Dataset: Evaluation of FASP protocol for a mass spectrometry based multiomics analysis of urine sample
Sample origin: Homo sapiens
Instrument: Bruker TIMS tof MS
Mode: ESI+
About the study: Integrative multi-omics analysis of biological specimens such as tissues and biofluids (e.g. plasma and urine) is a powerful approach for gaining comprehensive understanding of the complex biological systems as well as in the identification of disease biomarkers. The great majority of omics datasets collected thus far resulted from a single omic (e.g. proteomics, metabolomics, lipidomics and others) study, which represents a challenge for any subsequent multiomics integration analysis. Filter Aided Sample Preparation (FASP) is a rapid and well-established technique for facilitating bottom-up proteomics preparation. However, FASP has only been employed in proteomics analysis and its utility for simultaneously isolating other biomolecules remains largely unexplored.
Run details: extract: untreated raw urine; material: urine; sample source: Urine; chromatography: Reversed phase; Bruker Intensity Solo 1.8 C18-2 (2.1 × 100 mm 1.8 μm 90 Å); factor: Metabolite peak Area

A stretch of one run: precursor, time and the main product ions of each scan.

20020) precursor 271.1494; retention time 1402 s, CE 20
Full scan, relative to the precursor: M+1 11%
ions = [(44.012, 629), (45.033, 963), (55.933, 629), (61.037, 648), (131.971, 1000), (150.912, 722), (161.911, 704), (174.990, 593), (235.200, 944), (246.956, 629)]

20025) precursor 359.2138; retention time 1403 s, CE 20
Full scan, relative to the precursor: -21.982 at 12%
ions = [(45.035, 1000), (59.894, 237), (143.840, 710), (209.937, 869), (229.913, 237), (232.940, 237), (262.896, 763), (266.832, 763), (299.086, 763), (301.203, 500)]

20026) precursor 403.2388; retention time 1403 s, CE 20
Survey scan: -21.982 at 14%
ions = [(186.136, 101), (220.861, 303), (245.906, 382), (272.824, 101), (285.823, 494), (291.014, 371), (303.060, 449), (308.063, 101), (345.203, 247), (403.236, 1000)]

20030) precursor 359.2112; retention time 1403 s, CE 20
ions = [(42.005, 200), (54.985, 200), (56.940, 889), (131.958, 1000), (167.917, 622), (223.943, 867), (253.736, 200), (254.939, 200), (321.717, 200)]

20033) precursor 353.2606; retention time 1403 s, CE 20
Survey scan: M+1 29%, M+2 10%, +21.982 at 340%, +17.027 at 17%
ions = [(56.970, 691), (73.030, 964), (84.968, 164), (112.850, 164), (114.957, 655), (152.967, 1000), (201.875, 164), (205.036, 764), (257.149, 455), (353.262, 927)]

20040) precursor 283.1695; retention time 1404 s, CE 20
ions = [(41.040, 302), (43.017, 328), (43.056, 313), (45.033, 1000), (69.071, 308), (73.028, 313), (96.087, 256), (121.107, 318), (137.941, 359), (247.241, 267)]

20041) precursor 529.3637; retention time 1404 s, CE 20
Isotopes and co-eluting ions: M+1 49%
ions = [(45.032, 1000), (52.946, 148), (93.956, 148), (111.954, 148), (163.099, 148), (165.213, 148), (255.155, 410), (290.860, 295), (335.955, 213), (373.350, 164)]

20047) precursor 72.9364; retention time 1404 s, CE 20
ions = [(41.073, 184), (44.924, 184), (55.932, 1000), (57.056, 265), (57.539, 469), (57.934, 612), (67.844, 184)]

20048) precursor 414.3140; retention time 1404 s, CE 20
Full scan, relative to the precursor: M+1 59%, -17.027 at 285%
ions = [(48.899, 138), (71.086, 708), (104.923, 138), (125.150, 138), (154.979, 754), (165.089, 1000), (227.126, 569), (266.886, 508), (302.267, 446), (373.887, 631)]

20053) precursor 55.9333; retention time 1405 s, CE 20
ions = [(42.242, 63), (42.987, 63), (45.136, 63), (55.934, 1000)]

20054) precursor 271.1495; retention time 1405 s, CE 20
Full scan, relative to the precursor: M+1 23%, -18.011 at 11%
ions = [(43.911, 118), (53.038, 1000), (79.875, 118), (123.945, 342), (144.822, 118), (150.932, 526), (166.931, 566), (185.924, 158), (186.933, 645), (219.132, 118)]

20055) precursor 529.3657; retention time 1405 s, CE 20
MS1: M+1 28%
ions = [(43.018, 909), (49.908, 205), (96.035, 205), (215.868, 205), (260.185, 205), (316.176, 909), (426.400, 477), (426.876, 1000), (449.970, 750), (500.368, 1000)]

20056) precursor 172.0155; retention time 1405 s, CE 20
ions = [(83.029, 145), (83.085, 1000), (89.049, 145), (91.968, 145)]

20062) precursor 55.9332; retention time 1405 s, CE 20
ions = [(46.006, 155), (55.935, 1000)]

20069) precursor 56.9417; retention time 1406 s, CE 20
ions = [(41.518, 1000), (50.481, 1000), (51.109, 1000), (51.827, 1000), (52.290, 1000)]

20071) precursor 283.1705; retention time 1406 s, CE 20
ions = [(41.040, 700), (45.033, 1000), (46.040, 710), (48.736, 90), (61.044, 550), (64.805, 90), (72.055, 90), (89.058, 410), (116.959, 370), (146.984, 380)]

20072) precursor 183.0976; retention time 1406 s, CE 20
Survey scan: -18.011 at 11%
ions = [(60.050, 243), (77.543, 243), (85.296, 243), (94.922, 243), (112.677, 243), (140.897, 1000), (152.733, 243), (162.702, 243), (163.472, 243)]

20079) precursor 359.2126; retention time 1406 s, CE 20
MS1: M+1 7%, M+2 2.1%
ions = [(59.047, 365), (70.940, 615), (70.968, 173), (87.970, 173), (137.901, 173), (145.072, 173), (150.911, 1000), (186.153, 173), (296.930, 385), (359.216, 673)]

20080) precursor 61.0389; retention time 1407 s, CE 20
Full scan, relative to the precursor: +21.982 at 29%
ions = [(58.039, 1000)]

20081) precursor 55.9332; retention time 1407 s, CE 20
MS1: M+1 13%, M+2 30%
ions = [(44.529, 188), (46.729, 188), (55.933, 1000)]

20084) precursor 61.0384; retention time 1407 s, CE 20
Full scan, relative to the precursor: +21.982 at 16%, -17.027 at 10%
ions = [(52.529, 1000), (55.990, 1000)]

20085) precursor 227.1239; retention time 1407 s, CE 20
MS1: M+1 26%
ions = [(53.038, 1000), (68.918, 300), (104.885, 300), (119.015, 300), (122.001, 300)]

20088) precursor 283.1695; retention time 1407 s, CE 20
ions = [(40.778, 39), (45.033, 1000), (50.980, 39), (56.058, 153), (57.070, 144), (69.069, 183), (70.959, 170), (74.060, 201), (89.057, 183), (247.238, 83)]

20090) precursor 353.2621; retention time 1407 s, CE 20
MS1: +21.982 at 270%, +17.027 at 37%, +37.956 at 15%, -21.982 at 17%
ions = [(45.032, 1000), (46.075, 554), (50.906, 108), (57.073, 650), (61.039, 687), (90.061, 747), (107.067, 566), (149.969, 614), (168.860, 892), (216.863, 482)]

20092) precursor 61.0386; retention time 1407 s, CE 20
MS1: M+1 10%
ions = [(43.983, 1000), (55.006, 188), (56.283, 188)]

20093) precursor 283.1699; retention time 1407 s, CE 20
ions = [(41.038, 432), (43.019, 580), (43.054, 159), (45.033, 1000), (45.593, 148), (47.626, 102), (53.210, 102), (79.055, 443), (81.069, 614), (101.057, 341)]

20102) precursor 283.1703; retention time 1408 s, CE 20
ions = [(41.038, 434), (42.044, 227), (42.253, 44), (45.033, 1000), (55.053, 212), (69.069, 488), (73.953, 99), (111.079, 246), (121.100, 286), (161.981, 182)]

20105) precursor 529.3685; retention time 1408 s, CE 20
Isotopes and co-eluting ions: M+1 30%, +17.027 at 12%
ions = [(171.044, 214), (246.123, 214), (247.202, 333), (291.229, 762), (311.055, 214), (368.380, 214), (396.287, 214), (397.286, 1000), (403.693, 214), (412.957, 214)]

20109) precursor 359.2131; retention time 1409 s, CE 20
ions = [(57.070, 476), (71.068, 268), (71.989, 354), (117.870, 110), (132.991, 451), (219.113, 110), (228.941, 110), (243.928, 427), (274.894, 110), (359.213, 1000)]

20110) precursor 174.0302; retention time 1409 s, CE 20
ions = [(41.905, 692), (43.817, 692), (45.429, 692), (46.931, 692), (56.513, 1000), (64.265, 692), (65.457, 692), (65.720, 692), (78.546, 692), (123.612, 923)]

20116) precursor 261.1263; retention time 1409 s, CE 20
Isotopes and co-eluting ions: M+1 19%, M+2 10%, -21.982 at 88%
ions = [(40.069, 134), (53.939, 806), (61.038, 582), (104.869, 134), (130.976, 597), (158.972, 627), (188.908, 134), (190.028, 209), (261.124, 1000)]

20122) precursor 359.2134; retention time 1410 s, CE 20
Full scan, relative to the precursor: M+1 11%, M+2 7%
ions = [(55.932, 842), (57.069, 842), (75.075, 237), (113.972, 237), (150.912, 1000), (210.893, 237), (213.786, 237), (225.999, 237), (257.866, 500), (338.045, 631)]

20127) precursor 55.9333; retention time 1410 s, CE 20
ions = [(50.050, 62), (51.775, 62), (54.124, 62), (55.934, 1000)]

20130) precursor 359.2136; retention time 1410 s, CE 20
ions = [(43.004, 153), (80.946, 848), (129.048, 491), (149.904, 712), (168.954, 390), (201.043, 153), (266.996, 153), (270.928, 254), (318.885, 796), (359.215, 1000)]

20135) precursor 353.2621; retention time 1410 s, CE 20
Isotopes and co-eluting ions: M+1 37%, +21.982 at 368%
ions = [(61.039, 716), (73.026, 134), (90.945, 299), (106.965, 403), (161.997, 134), (165.088, 955), (181.000, 388), (204.922, 716), (249.924, 1000), (307.004, 269)]

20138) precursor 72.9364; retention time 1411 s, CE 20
ions = [(41.688, 1000), (48.793, 1000), (51.279, 1000), (52.085, 1000), (58.451, 1000), (62.420, 1000), (67.180, 1000)]

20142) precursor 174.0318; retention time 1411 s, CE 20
ions = [(71.951, 1000), (96.006, 177), (152.157, 177), (152.991, 177), (169.987, 177)]

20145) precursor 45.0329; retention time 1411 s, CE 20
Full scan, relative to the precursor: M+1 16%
ions = [(44.013, 1000), (44.545, 129)]

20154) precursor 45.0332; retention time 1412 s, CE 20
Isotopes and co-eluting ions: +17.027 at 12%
ions = [(42.397, 1000)]

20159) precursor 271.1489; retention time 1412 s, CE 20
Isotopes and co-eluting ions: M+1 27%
ions = [(45.032, 1000), (47.002, 125), (69.948, 125), (115.984, 125), (134.063, 125), (205.917, 125)]

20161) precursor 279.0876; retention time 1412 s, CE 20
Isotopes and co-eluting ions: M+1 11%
ions = [(55.931, 353), (83.084, 307), (95.007, 588), (117.933, 359), (118.941, 261), (135.945, 451), (160.960, 1000), (161.990, 255), (205.013, 248), (279.091, 373)]

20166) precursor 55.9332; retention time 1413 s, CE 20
ions = [(40.735, 51), (41.590, 51), (51.454, 51), (55.933, 1000)]

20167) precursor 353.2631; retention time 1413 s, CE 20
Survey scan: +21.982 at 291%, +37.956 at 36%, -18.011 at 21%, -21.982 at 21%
ions = [(45.032, 959), (55.970, 122), (61.040, 852), (62.929, 122), (135.153, 122), (165.094, 1000), (170.910, 581), (182.148, 135), (214.874, 473), (292.911, 351)]

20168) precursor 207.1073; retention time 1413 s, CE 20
ions = [(41.655, 1000), (42.730, 1000), (51.117, 1000), (52.617, 1000), (79.516, 1000), (89.620, 1000), (93.761, 1000), (113.288, 1000), (116.350, 1000), (126.235, 1000)]

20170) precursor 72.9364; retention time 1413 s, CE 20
ions = [(41.041, 161), (55.933, 1000), (55.941, 714), (68.106, 161)]

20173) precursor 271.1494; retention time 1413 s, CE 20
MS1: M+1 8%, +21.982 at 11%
ions = [(53.037, 579), (55.932, 754), (90.903, 1000), (120.953, 491), (148.984, 825), (152.930, 719), (168.922, 631), (169.999, 684), (217.251, 316), (239.931, 965)]

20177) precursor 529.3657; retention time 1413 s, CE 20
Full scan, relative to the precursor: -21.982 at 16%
ions = [(45.036, 1000), (60.044, 779), (147.079, 632), (156.800, 132), (168.135, 132), (248.205, 588), (315.178, 382), (336.797, 574), (408.899, 206), (441.317, 427)]

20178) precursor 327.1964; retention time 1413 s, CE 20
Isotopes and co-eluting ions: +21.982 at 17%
ions = [(45.033, 1000), (45.914, 56), (46.037, 354), (55.934, 379), (91.042, 56), (112.060, 56), (134.028, 155), (139.047, 143), (226.966, 298), (253.985, 217)]

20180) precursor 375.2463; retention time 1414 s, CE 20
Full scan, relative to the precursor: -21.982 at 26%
ions = [(104.885, 27), (185.947, 27), (223.829, 27), (257.109, 27), (258.078, 27), (266.916, 27), (316.040, 139), (317.203, 96), (318.369, 135), (375.244, 1000)]

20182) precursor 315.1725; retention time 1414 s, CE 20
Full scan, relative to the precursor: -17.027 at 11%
ions = [(40.008, 141), (95.108, 141), (127.162, 141), (159.953, 1000), (174.897, 594), (179.010, 281), (192.928, 672), (210.002, 734), (227.945, 547), (232.929, 594)]

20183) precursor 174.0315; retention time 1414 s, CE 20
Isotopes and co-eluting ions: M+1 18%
ions = [(40.976, 127), (44.015, 1000), (44.073, 127), (49.995, 127), (51.902, 127), (159.002, 127)]

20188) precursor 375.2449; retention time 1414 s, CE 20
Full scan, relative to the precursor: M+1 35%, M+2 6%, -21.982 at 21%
ions = [(43.053, 114), (48.981, 19), (63.961, 19), (93.008, 19), (104.923, 19), (111.847, 19), (118.076, 127), (128.867, 75), (339.247, 58), (375.246, 1000)]

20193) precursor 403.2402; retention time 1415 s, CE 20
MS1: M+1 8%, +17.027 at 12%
ions = [(72.912, 130), (167.874, 130), (181.190, 130), (195.935, 551), (264.848, 580), (286.881, 246), (287.886, 667), (298.912, 536), (345.229, 1000), (403.245, 246)]

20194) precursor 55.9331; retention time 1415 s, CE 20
ions = [(44.895, 158), (55.933, 1000)]

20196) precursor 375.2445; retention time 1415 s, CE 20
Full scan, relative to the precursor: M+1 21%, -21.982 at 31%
ions = [(48.038, 15), (94.075, 16), (129.878, 15), (158.131, 15), (176.921, 15), (221.105, 15), (222.042, 66), (224.184, 15), (249.106, 66), (375.243, 1000)]

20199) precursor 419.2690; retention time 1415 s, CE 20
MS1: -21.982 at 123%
ions = [(56.077, 60), (67.984, 60), (161.028, 141), (161.061, 329), (196.132, 295), (233.187, 322), (269.857, 248), (271.895, 275), (304.797, 235), (419.267, 1000)]

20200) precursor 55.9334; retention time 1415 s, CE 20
ions = [(43.817, 150), (49.667, 150), (50.130, 150), (55.932, 1000)]

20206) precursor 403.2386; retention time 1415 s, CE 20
ions = [(61.041, 155), (84.864, 155), (116.888, 155), (146.006, 1000), (171.920, 569), (179.967, 155), (188.878, 896), (199.902, 155), (284.263, 517), (403.242, 448)]

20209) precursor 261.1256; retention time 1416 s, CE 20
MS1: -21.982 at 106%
ions = [(44.050, 167), (46.992, 167), (172.082, 574), (189.877, 167), (261.128, 1000)]

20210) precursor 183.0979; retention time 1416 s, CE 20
ions = [(65.988, 161), (71.048, 1000), (96.027, 161), (100.893, 161), (116.021, 161), (128.866, 161)]

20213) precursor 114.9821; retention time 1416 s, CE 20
ions = [(52.362, 78), (56.942, 1000), (65.847, 78), (78.293, 78), (98.367, 78), (110.086, 78)]

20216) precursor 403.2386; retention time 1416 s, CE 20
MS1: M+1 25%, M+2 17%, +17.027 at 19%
ions = [(43.053, 1000), (110.102, 155), (143.117, 155), (148.955, 155), (149.159, 155), (163.859, 155), (195.150, 517), (302.847, 517), (303.090, 172), (403.241, 965)]

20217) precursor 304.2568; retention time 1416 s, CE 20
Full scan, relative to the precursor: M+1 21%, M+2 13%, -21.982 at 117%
ions = [(40.973, 173), (90.001, 173), (117.858, 192), (194.251, 173), (202.951, 519), (220.922, 1000), (221.951, 173), (223.025, 173), (227.882, 577), (227.906, 577)]

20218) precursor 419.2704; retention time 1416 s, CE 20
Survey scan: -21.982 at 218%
ions = [(63.076, 158), (110.930, 158), (160.172, 158), (177.896, 158), (259.213, 158), (339.156, 158), (354.824, 158), (359.219, 1000), (408.920, 158), (419.272, 807)]

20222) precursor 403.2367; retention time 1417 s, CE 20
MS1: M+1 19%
ions = [(117.925, 250), (171.099, 250), (182.806, 250), (184.909, 1000), (227.249, 250), (237.260, 250), (307.090, 250), (314.697, 250), (364.031, 250), (403.240, 1000)]

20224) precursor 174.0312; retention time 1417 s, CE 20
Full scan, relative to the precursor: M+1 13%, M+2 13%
ions = [(46.335, 237), (56.630, 237), (58.634, 237), (65.834, 237), (66.410, 237), (71.953, 1000), (79.493, 237), (86.780, 237), (107.583, 237), (129.688, 237)]

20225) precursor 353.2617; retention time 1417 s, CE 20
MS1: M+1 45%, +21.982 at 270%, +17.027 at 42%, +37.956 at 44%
ions = [(42.036, 644), (45.036, 1000), (46.064, 794), (81.924, 123), (120.985, 521), (158.913, 630), (231.978, 644), (255.203, 493), (295.190, 603), (353.260, 411)]

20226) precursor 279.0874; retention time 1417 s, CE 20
ions = [(55.934, 784), (56.941, 1000), (59.050, 546), (114.980, 516), (116.977, 433), (131.976, 495), (159.967, 567), (160.962, 917), (177.991, 485), (197.008, 495)]

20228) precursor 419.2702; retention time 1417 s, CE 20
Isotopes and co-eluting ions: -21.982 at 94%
ions = [(59.070, 58), (70.939, 58), (73.027, 149), (86.973, 58), (142.884, 130), (155.076, 247), (256.938, 195), (336.948, 234), (360.221, 260), (419.270, 1000)]

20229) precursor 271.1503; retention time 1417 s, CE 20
ions = [(45.034, 766), (45.052, 185), (55.933, 309), (90.887, 111), (92.897, 235), (149.981, 383), (191.938, 444), (206.032, 123), (228.235, 1000), (254.245, 444)]

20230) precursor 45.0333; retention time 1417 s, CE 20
ions = [(43.750, 1000)]

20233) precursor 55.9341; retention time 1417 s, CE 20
ions = [(42.355, 108), (49.653, 120), (55.933, 1000)]

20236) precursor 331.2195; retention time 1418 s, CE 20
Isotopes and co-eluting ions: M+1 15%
ions = [(53.038, 841), (55.933, 488), (130.976, 512), (138.959, 281), (177.911, 134), (197.900, 439), (209.960, 378), (224.919, 402), (312.292, 402), (331.220, 1000)]

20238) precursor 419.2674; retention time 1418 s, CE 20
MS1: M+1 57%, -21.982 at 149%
ions = [(63.009, 51), (82.027, 51), (86.026, 51), (137.049, 51), (186.136, 51), (204.061, 251), (208.034, 51), (352.866, 234), (359.215, 154), (419.272, 1000)]

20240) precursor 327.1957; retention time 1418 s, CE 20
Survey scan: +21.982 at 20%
ions = [(45.034, 1000), (148.988, 227), (153.860, 76), (172.015, 328), (178.994, 76), (183.098, 437), (199.859, 76), (225.884, 76), (284.859, 420), (285.141, 319)]

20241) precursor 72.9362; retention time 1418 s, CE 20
ions = [(40.273, 257), (48.250, 257), (55.932, 1000), (56.379, 257), (57.236, 257), (66.694, 257), (68.948, 257)]

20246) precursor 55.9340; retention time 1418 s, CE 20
ions = [(42.162, 74), (48.848, 74), (50.910, 74), (55.933, 1000)]

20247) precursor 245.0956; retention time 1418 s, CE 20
ions = [(41.037, 450), (48.646, 81), (52.757, 81), (56.049, 342), (57.070, 1000), (58.067, 315), (58.783, 81), (71.083, 198), (93.150, 81), (111.581, 81)]

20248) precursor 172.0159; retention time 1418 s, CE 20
ions = [(45.725, 80), (46.006, 80), (46.236, 80), (55.935, 1000), (90.429, 80), (97.797, 80), (104.152, 80), (113.811, 80), (117.459, 80), (121.519, 80)]

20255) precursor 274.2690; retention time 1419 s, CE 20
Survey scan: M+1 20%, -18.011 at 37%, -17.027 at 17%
ions = [(70.956, 417), (71.068, 490), (81.069, 604), (130.977, 365), (145.062, 500), (146.056, 490), (156.977, 396), (158.972, 719), (231.006, 500), (274.270, 1000)]

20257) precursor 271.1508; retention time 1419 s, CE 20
ions = [(53.938, 138), (55.934, 1000), (57.069, 646), (72.901, 138), (150.911, 984), (168.923, 554), (174.988, 631), (192.932, 539), (210.964, 554), (254.272, 584)]

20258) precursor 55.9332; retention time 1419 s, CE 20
ions = [(45.661, 102), (47.688, 102), (48.508, 102), (51.013, 102), (53.780, 102), (55.933, 1000)]

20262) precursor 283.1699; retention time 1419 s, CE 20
ions = [(41.042, 215), (45.033, 1000), (46.065, 355), (55.054, 190), (59.049, 150), (71.085, 205), (89.059, 200), (116.932, 140), (119.083, 200), (135.116, 205)]

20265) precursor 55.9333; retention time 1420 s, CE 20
ions = [(41.518, 67), (42.364, 67), (48.043, 67), (52.791, 67), (55.934, 1000)]

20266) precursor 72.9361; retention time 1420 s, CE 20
ions = [(46.295, 1000), (50.785, 1000), (70.812, 1000)]

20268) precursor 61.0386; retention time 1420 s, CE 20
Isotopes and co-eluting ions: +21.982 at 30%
ions = [(53.966, 1000)]

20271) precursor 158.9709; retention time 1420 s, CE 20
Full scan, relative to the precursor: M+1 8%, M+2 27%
ions = [(43.460, 237), (53.650, 237), (55.933, 1000), (56.944, 947), (60.362, 237), (61.517, 237), (64.202, 237), (69.255, 237), (77.657, 237), (82.654, 237)]

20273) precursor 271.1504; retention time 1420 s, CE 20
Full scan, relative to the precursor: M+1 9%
ions = [(55.935, 980), (58.066, 961), (69.098, 177), (89.103, 177), (104.014, 177), (109.926, 667), (132.903, 1000), (154.197, 177), (209.924, 451), (254.238, 510)]

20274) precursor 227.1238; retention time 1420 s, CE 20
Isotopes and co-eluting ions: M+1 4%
ions = [(41.958, 110), (46.064, 1000), (108.993, 110), (112.007, 110), (120.082, 110), (160.847, 110), (166.150, 110), (170.951, 110), (196.939, 110)]

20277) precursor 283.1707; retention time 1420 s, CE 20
ions = [(41.038, 428), (45.033, 1000), (46.036, 882), (47.506, 76), (52.873, 76), (57.068, 622), (71.084, 101), (114.091, 487), (164.920, 328), (196.013, 344)]

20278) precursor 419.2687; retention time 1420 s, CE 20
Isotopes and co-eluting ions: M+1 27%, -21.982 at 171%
ions = [(54.041, 100), (82.929, 100), (107.893, 100), (124.160, 100), (171.056, 222), (218.939, 111), (238.276, 100), (242.898, 100), (341.236, 289), (419.274, 1000)]

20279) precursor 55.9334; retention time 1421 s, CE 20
ions = [(48.691, 122), (55.933, 1000)]

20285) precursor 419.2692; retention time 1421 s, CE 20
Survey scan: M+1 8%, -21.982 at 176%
ions = [(176.988, 103), (327.176, 379), (397.207, 115), (415.167, 103), (419.272, 1000)]

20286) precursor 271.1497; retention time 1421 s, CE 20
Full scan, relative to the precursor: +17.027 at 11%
ions = [(47.988, 134), (57.070, 746), (99.045, 134), (150.930, 1000), (179.917, 373), (180.987, 657), (209.935, 418), (219.828, 134), (254.243, 418)]

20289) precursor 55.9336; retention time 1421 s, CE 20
ions = [(47.556, 1000)]

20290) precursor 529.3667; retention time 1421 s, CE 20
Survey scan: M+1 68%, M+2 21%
ions = [(71.084, 945), (118.157, 164), (120.917, 164), (131.082, 673), (236.914, 164), (291.232, 400), (300.845, 164), (314.273, 164), (315.179, 1000), (452.820, 509)]

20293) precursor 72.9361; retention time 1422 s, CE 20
ions = [(43.493, 56), (49.730, 56), (55.933, 1000), (56.323, 56), (61.750, 56)]

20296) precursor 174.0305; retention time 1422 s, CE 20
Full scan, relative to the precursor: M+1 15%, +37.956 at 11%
ions = [(78.996, 1000), (84.858, 158), (103.895, 158), (121.653, 158), (158.242, 158)]

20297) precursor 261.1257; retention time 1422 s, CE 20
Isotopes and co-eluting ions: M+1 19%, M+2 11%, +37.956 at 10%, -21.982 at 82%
ions = [(50.023, 123), (53.038, 630), (85.122, 123), (109.043, 123), (122.836, 123), (159.969, 548), (205.052, 123), (222.258, 123), (254.174, 123), (261.126, 1000)]

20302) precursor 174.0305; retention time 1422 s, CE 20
ions = [(61.304, 1000), (62.574, 1000), (75.110, 1000), (88.001, 1000), (108.403, 1000), (136.696, 1000), (139.205, 1000), (146.525, 1000), (151.187, 1000)]
